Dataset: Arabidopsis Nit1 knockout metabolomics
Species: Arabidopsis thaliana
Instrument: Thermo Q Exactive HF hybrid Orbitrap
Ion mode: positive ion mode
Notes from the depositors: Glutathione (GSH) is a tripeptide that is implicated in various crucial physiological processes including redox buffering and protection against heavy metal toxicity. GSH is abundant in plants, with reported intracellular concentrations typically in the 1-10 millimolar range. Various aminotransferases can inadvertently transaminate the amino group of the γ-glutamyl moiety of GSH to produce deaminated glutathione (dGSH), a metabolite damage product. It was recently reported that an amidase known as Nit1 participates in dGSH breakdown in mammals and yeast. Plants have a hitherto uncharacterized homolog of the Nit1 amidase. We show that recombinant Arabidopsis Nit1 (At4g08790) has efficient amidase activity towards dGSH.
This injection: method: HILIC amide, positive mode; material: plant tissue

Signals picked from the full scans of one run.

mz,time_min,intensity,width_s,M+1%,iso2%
201.1600,8.70,1.1e6,3,-,-
158.0927,8.70,9.3e5,4,-,-
368.7341,8.71,1.2e6,5,29,-
185.1650,8.71,9.1e5,3,-,-
373.1810,8.72,2.0e6,3,-,-
142.0978,8.72,9.8e5,5,-,-
116.0708,8.73,5.2e6,4,4,-
280.0853,8.73,4.6e6,3,7,-
177.1003,8.73,4.5e6,4,-,-
232.2023,8.73,3.4e6,3,12,-
70.0652,8.73,3.1e6,2,-,-
115.0868,8.73,2.8e6,4,-,-
321.1772,8.73,2.7e6,4,6,-
288.2034,8.73,2.6e6,3,7,-
114.0552,8.73,2.2e6,4,-,-
133.0973,8.73,1.9e6,3,-,-
247.1769,8.73,1.3e6,3,-,-
218.0664,8.73,1.3e6,3,-,-
160.0739,8.73,9.4e5,4,-,-
146.1654,8.73,1.8e6,6,-,-
130.0976,8.73,1.2e6,4,-,-
199.1889,8.73,1.2e6,19,-,-
84.0446,8.74,7.0e6,4,-,-
391.1594,8.74,2.0e6,3,8,-
456.1632,8.74,1.5e6,3,20,-
261.1562,8.74,1.5e6,3,-,-
215.1505,8.74,1.3e6,3,-,-
315.1013,8.74,1.2e6,4,-,-
164.0920,8.75,6.9e6,4,6,-
291.1303,8.75,5.6e6,3,10,-
171.1494,8.75,4.5e6,3,14,-
74.0965,8.75,2.6e6,19,-,-
301.1697,8.75,2.6e6,4,14,-
202.1665,8.75,2.3e6,3,-,-
277.1398,8.75,1.9e6,4,7,-
189.1733,8.75,1.7e6,3,-,-
275.1718,8.75,1.5e6,4,-,-
254.0193,8.75,1.1e6,4,-,-
371.1817,8.75,8.8e5,3,39,-
431.1196,8.76,2.7e6,4,12,-
238.0453,8.76,1.5e6,4,-,-
198.0529,8.76,1.1e6,4,-,-
282.1187,8.77,6.6e6,4,11,-
88.0759,8.77,4.3e6,3,-,-
337.1611,8.77,2.2e6,4,17,-
279.1688,8.77,1.6e6,3,32,-
244.2024,8.77,1.2e6,3,-,-
309.1296,8.78,5.1e6,3,12,-
252.1081,8.78,4.6e6,3,9,-
277.1874,8.78,2.8e6,3,13,-
234.0976,8.78,1.9e6,3,-,-
246.0612,8.78,1.5e6,7,-,-
264.1082,8.78,1.3e6,4,-,-
333.1772,8.78,1.2e6,2,-,-
221.1135,8.78,5.0e6,2,9,-
280.1031,8.78,2.9e6,2,11,-
124.0871,8.78,1.1e6,3,-,-
428.0984,8.78,1.0e6,2,-,-
321.1296,8.79,1.6e6,1,-,-
72.0809,8.79,1.5e6,6,-,-
507.1018,8.79,1.0e6,2,-,-
172.0718,8.79,9.9e5,2,-,-
204.1478,8.79,8.5e5,2,-,-
66.0684,8.80,1.9e6,1,-,-
524.5213,8.82,6.5e6,3,-,-
615.2418,8.82,4.8e6,2,28,16
132.9825,8.82,4.6e6,2,-,-
88.0758,8.82,3.9e6,4,-,-
130.7161,8.82,2.9e6,2,-,-
360.1505,8.82,2.4e6,11,-,-
248.2085,8.82,2.3e6,5,-,-
189.1732,8.82,1.5e6,2,-,-
299.2251,8.82,1.2e6,5,-,-
129.8766,8.82,9.1e5,4,-,-
132.3998,8.82,8.8e5,5,-,-
97.0762,8.82,6.3e6,5,-,-
131.5423,8.82,4.9e6,3,-,-
130.7182,8.82,4.8e6,3,-,-
129.3134,8.82,4.7e6,2,-,-
297.2280,8.82,3.6e6,5,-,-
261.2514,8.82,3.4e6,5,-,-
115.0997,8.82,2.7e6,5,-,-
73.0636,8.82,1.6e6,2,-,-
577.4692,8.82,1.3e6,4,-,-
131.5447,8.83,3.1e6,2,-,-
433.2653,8.84,2.5e6,3,-,-
129.3150,8.85,4.1e6,4,-,-
130.3192,8.85,8.7e5,4,-,-
173.0212,8.86,1.9e6,4,-,-
153.1113,8.86,1.1e6,5,-,-
162.0763,8.87,3.9e6,7,-,-
333.2726,8.87,3.3e6,3,12,-
180.0869,8.87,3.1e6,7,-,-
325.2512,8.87,2.0e6,4,-,-
204.1478,8.87,1.0e6,7,-,-
98.9843,8.87,9.1e5,5,-,-
131.1573,8.87,5.2e6,2,-,-
88.0759,8.87,3.7e6,3,-,-
217.0891,8.89,8.0e5,5,-,-
131.5445,8.89,1.1e6,4,-,-
130.7158,8.89,1.0e6,3,-,-
348.0709,8.90,2.8e6,5,11,-
131.1556,8.90,2.2e6,3,-,-
100.0758,8.91,7.3e6,4,-,-
151.6256,8.91,1.5e6,4,-,-
301.1147,8.91,2.6e6,3,-,-
214.1015,8.91,8.2e5,3,-,-
233.1611,8.92,1.7e6,4,-,-
277.1873,8.92,1.3e6,3,-,-
172.0718,8.92,1.1e6,4,-,-
187.1443,8.92,9.2e5,3,-,-
161.1398,8.93,3.9e6,3,8,-
106.0500,8.93,2.0e6,2,-,-
287.1353,8.93,1.0e6,7,-,-
244.2023,8.93,9.1e5,3,-,-
289.1510,8.94,3.6e6,4,13,-
116.0708,8.94,2.1e6,13,-,-
102.0551,8.94,1.3e6,9,-,-
176.1032,8.94,1.1e6,7,-,-
170.0926,8.95,5.7e6,5,8,-
258.1105,8.95,5.2e6,9,10,-
337.1245,8.95,5.0e6,3,12,-
330.0735,8.95,3.1e6,4,11,-
615.1756,8.95,2.9e6,2,22,-
353.1559,8.95,1.8e6,6,-,-
252.1080,8.95,1.6e6,5,-,-
77.0211,8.95,1.6e6,3,-,-
256.1295,8.95,1.4e6,9,9,-
282.1185,8.95,1.3e6,5,-,-
346.0476,8.95,1.3e6,4,-,-
296.1344,8.95,1.1e6,3,-,-
77.0225,8.95,9.7e5,3,-,-
175.1192,8.95,9.6e5,9,-,-
179.0487,8.95,8.8e5,2,-,-
130.0502,8.95,6.9e6,4,-,-
286.1135,8.95,1.5e6,3,-,-
171.1493,8.95,1.0e6,9,-,-
189.1732,8.95,8.2e5,7,-,-
174.1603,8.96,5.1e6,3,10,-
218.1138,8.96,9.8e5,3,-,-
251.0699,8.97,3.5e6,3,-,-
288.2287,8.97,1.0e6,3,-,-
168.9898,8.97,9.5e5,4,-,-
231.0980,8.98,4.5e6,3,9,-
219.1706,8.98,4.3e6,4,12,-
118.0864,8.98,2.5e6,9,8,-
205.0822,8.99,5.2e6,6,8,-
325.0436,8.99,1.4e6,4,-,-
287.1828,8.99,8.3e5,4,-,-
130.0501,9.00,6.7e6,3,6,-
199.1318,9.00,2.2e6,4,20,-
118.0653,9.00,2.0e6,18,-,-
245.0903,9.01,9.5e5,2,-,-
188.1510,9.02,6.5e6,2,7,-
130.0501,9.02,5.8e6,5,-,-
258.1452,9.02,3.3e6,4,15,-
266.0751,9.02,2.1e6,3,-,-
61.0219,9.02,1.2e6,3,-,-
309.1085,9.02,9.5e5,6,-,-
156.0422,9.02,9.1e5,7,-,-
309.1128,9.02,8.5e5,6,-,-
309.1464,9.02,8.3e5,5,-,-
206.1522,9.03,4.7e6,5,26,-
170.0578,9.03,3.0e6,7,-,-
273.1084,9.03,2.1e6,8,-,-
309.1506,9.03,1.2e6,8,-,-
100.0758,9.04,7.2e6,2,-,-
187.0715,9.04,5.7e6,3,9,-
247.1768,9.04,1.2e6,3,-,-
189.1599,9.04,1.0e6,6,-,-
166.0711,9.04,9.9e5,4,-,-
120.0657,9.04,8.3e5,7,-,-
353.1242,9.05,3.2e6,3,-,-
339.1086,9.05,2.0e6,3,-,-
492.1957,9.05,1.7e6,3,17,-
206.0554,9.05,1.4e6,3,-,-
222.0293,9.05,1.1e6,3,-,-
242.0776,9.05,1.1e6,3,-,-
164.0742,9.05,9.0e5,6,-,-
304.1507,9.06,2.9e6,3,12,-
100.0758,9.07,6.9e6,2,-,-
321.1296,9.07,4.3e6,3,11,-
125.0000,9.07,3.6e6,4,-,-
119.0532,9.07,2.3e6,3,-,-
136.0575,9.07,2.0e6,3,-,-
183.3871,9.07,1.5e6,4,-,-
181.0593,9.07,1.5e6,4,-,-
187.1634,9.07,1.5e6,4,-,-
184.7636,9.07,1.4e6,4,-,-
244.1408,9.07,9.4e5,10,-,-
74.0238,9.08,5.7e6,3,-,-
91.0583,9.08,3.6e6,3,-,-
185.0709,9.08,3.2e6,4,-,-
86.0965,9.08,1.8e6,3,-,-
289.2237,9.08,1.6e6,2,-,-
296.1611,9.08,1.6e6,2,-,-
97.0762,9.08,1.4e6,3,-,-
244.2023,9.08,1.2e6,2,-,-
183.3905,9.08,1.1e6,4,-,-
104.1071,9.08,1.1e6,3,-,-
